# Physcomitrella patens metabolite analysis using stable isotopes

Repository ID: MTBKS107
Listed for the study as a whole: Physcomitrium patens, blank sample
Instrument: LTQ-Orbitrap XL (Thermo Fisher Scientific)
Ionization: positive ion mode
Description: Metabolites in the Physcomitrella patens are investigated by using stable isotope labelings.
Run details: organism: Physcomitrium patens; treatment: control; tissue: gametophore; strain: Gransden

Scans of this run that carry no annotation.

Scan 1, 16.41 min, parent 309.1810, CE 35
peak;ProductMz;Height
1;291.124;100
2;267.842;89
3;263.134;24
4;252.775;24
5;286.214;23
6;300.006;21
7;117.075;18
8;285.234;18
9;249.219;17
10;286.884;17
11;277.211;17
12;279.992;15
13;183.164;15
14;295.193;14
15;268.914;12
16;281.209;12
17;264.995;11
18;245.142;10

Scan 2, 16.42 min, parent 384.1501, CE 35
peak;ProductMz;Height
1;348.865;100
2;119.088;31
3;348.140;28
4;248.880;22
5;231.024;13
6;365.321;12
7;375.307;7
8;375.940;5
9;360.695;4
10;213.170;3
11;340.334;3
12;298.352;3
13;338.235;2
14;374.454;2
15;312.873;2
16;214.031;2
17;352.271;2
18;311.915;2

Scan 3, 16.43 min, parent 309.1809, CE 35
peak;ProductMz;Height
1;291.074;100
2;282.108;68
3;290.225;53
4;292.121;53
5;267.027;44
6;268.003;44
7;263.129;22
8;281.155;21
9;114.094;18
10;249.232;17
11;175.142;16
12;299.965;15
13;298.862;15
14;273.143;15
15;117.073;14
16;264.158;14
17;286.218;13
18;179.198;13

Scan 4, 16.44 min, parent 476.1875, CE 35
peak;ProductMz;Height
1;328.939;100
2;291.128;10
3;301.194;7
4;458.028;5
5;148.108;4
6;457.334;2
7;327.325;2
8;346.153;1

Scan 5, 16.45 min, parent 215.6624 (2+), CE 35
peak;ProductMz;Height
1;130.142;100
2;284.161;55
3;207.132;34
4;225.205;15
5;359.319;8
6;197.112;6
7;127.110;5
8;173.327;4
9;186.230;4
10;131.146;3
11;72.168;3
12;207.880;2
13;358.373;2
14;241.157;2
15;285.275;2
16;171.486;2
17;413.295;2
18;177.652;2

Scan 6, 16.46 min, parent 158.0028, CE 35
peak;ProductMz;Height
1;117.023;100
2;107.047;28
3;114.103;1

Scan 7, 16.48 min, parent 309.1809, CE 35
peak;ProductMz;Height
1;290.316;100
2;282.015;90
3;291.147;80
4;267.865;71
5;292.079;62
6;266.917;56
7;300.320;34
8;264.257;25
9;286.753;23
10;245.749;23
11;289.047;22
12;114.105;21
13;117.053;20
14;268.942;19
15;175.060;18
16;263.160;18
17;301.151;17
18;249.034;16

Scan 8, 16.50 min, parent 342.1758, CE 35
peak;ProductMz;Height
1;162.872;100
2;117.089;22
3;322.351;3
4;180.185;2

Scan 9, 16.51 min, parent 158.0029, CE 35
peak;ProductMz;Height
1;117.017;100
2;107.002;30

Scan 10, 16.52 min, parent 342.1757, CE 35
peak;ProductMz;Height
1;162.861;100
2;117.093;21
3;281.265;2
4;322.101;2
5;305.094;2
6;180.124;2

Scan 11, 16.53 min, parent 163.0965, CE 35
peak;ProductMz;Height
1;145.075;100
2;135.121;39
3;101.052;14
4;122.006;11
5;121.087;9
6;119.094;6
7;142.155;5
8;140.134;4
9;146.979;4
10;93.075;2
11;136.944;2
12;127.171;1
13;105.024;1

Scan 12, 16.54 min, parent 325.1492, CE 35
peak;ProductMz;Height
1;163.061;100
2;266.317;57
3;210.188;16
4;307.333;12
5;238.266;12
6;278.822;6
7;279.772;5
8;213.035;5
9;181.191;4
10;309.313;4
11;284.162;3
12;270.858;3
13;268.248;3
14;289.125;3
15;196.172;3
16;201.161;2
17;235.038;2
18;144.998;2

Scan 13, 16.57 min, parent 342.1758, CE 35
peak;ProductMz;Height
1;162.929;100
2;117.082;23
3;281.324;4
4;322.317;3
5;304.977;3
6;180.040;2
7;211.230;1
8;321.215;1
9;305.993;1

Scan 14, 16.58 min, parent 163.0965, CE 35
peak;ProductMz;Height
1;145.032;100
2;89.086;53
3;135.043;35
4;117.131;14
5;101.030;12
6;122.103;8
7;142.093;6
8;147.010;4
9;140.115;3
10;146.179;3
11;132.130;3
12;149.149;2
13;105.092;2
14;83.119;2
15;93.060;2
16;152.982;1
17;149.993;1

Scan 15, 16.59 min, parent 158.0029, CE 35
peak;ProductMz;Height
1;117.035;100
2;107.048;31
3;140.103;1

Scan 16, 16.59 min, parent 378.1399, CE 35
peak;ProductMz;Height
1;199.048;100
2;360.712;93
3;368.657;59
4;360.019;21
5;158.135;18
6;369.318;12
7;180.206;12
8;336.804;8
9;202.149;7
10;173.147;7
11;334.030;6
12;342.317;5
13;174.175;5
14;359.088;5
15;343.098;4
16;146.133;4
17;310.023;4
18;201.151;3

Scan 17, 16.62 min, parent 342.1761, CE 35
peak;ProductMz;Height
1;163.088;100
2;117.047;31
3;323.150;12
4;282.311;4
5;296.262;4
6;180.091;3
7;306.146;3
8;255.154;2
9;319.249;2
10;297.309;2
11;283.223;2
12;305.245;1
13;239.170;1
14;332.980;1
15;271.208;1
16;279.322;1
17;292.360;1

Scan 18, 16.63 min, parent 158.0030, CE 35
peak;ProductMz;Height
1;117.035;100
2;107.023;31
3;140.158;1
4;114.135;1

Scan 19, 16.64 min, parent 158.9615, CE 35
peak;ProductMz;Height
1;97.008;100
2;115.100;17
3;117.006;15
4;118.090;8
5;129.020;8
6;107.007;4
7;101.050;3
8;138.126;1
9;141.084;1

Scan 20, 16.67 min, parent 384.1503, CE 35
peak;ProductMz;Height
1;366.861;100
2;348.956;36
3;366.242;32
4;348.162;7
5;330.748;5
6;230.991;3
7;249.237;2
8;329.871;1
9;312.723;1

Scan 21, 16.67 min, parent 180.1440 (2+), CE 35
peak;ProductMz;Height
1;114.152;100
2;246.174;45
3;218.179;30
4;120.095;9
5;72.136;5
6;115.255;3
7;286.297;3
8;216.165;2
9;247.169;2
10;314.347;2
11;219.229;2
12;201.316;1
13;58.219;1
14;300.188;1
15;59.225;1

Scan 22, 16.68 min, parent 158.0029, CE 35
peak;ProductMz;Height
1;117.022;100
2;107.061;29
3;114.056;1

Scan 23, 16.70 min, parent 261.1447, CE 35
peak;ProductMz;Height
1;132.130;100
2;244.148;31
3;243.227;9
4;198.080;7
5;133.139;6
6;245.072;4
7;220.046;1
8;148.009;1

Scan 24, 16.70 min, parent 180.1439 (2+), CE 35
peak;ProductMz;Height
1;114.178;100
2;246.159;46
3;218.180;30
4;120.236;9
5;72.168;6
6;115.198;4
7;247.228;3
8;219.161;3
9;286.348;2
10;216.258;2
11;314.311;2

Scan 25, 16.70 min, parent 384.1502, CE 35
peak;ProductMz;Height
1;366.898;100
2;348.891;31
3;365.928;8
4;348.286;4
5;330.793;3
6;330.040;2
7;248.951;2
8;231.105;2

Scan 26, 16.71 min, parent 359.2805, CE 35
peak;ProductMz;Height
1;314.330;100
2;300.290;72
3;244.120;61
4;286.330;13
5;272.339;9
6;216.273;5
7;302.274;4
8;341.154;4
9;261.081;3
10;218.198;3
11;313.095;1
12;228.285;1
13;297.138;1
14;296.271;1

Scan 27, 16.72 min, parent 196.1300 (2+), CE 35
peak;ProductMz;Height
1;166.668;100
2;332.238;6
3;304.294;3
4;154.961;2
5;60.227;2
6;272.256;2
7;142.660;1

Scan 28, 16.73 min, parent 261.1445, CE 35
peak;ProductMz;Height
1;132.166;100
2;244.183;34
3;243.134;8
4;198.137;6
5;245.044;4
6;148.055;1
7;219.994;1
8;87.092;1
9;214.981;1
10;130.088;1

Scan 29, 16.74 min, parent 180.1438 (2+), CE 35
peak;ProductMz;Height
1;114.160;100
2;246.172;43
3;218.196;34
4;120.128;10
5;72.154;5
6;115.201;3
7;247.279;2
8;314.223;2
9;286.276;2
10;216.211;1
11;219.248;1
12;201.227;1

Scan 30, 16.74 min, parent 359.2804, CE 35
peak;ProductMz;Height
1;314.235;100
2;300.340;69
3;244.178;62
4;286.261;17
5;272.309;10
6;299.709;7
7;261.254;5
8;341.161;5
9;216.223;5
10;302.258;4
11;288.309;1
12;297.352;1
13;282.239;1
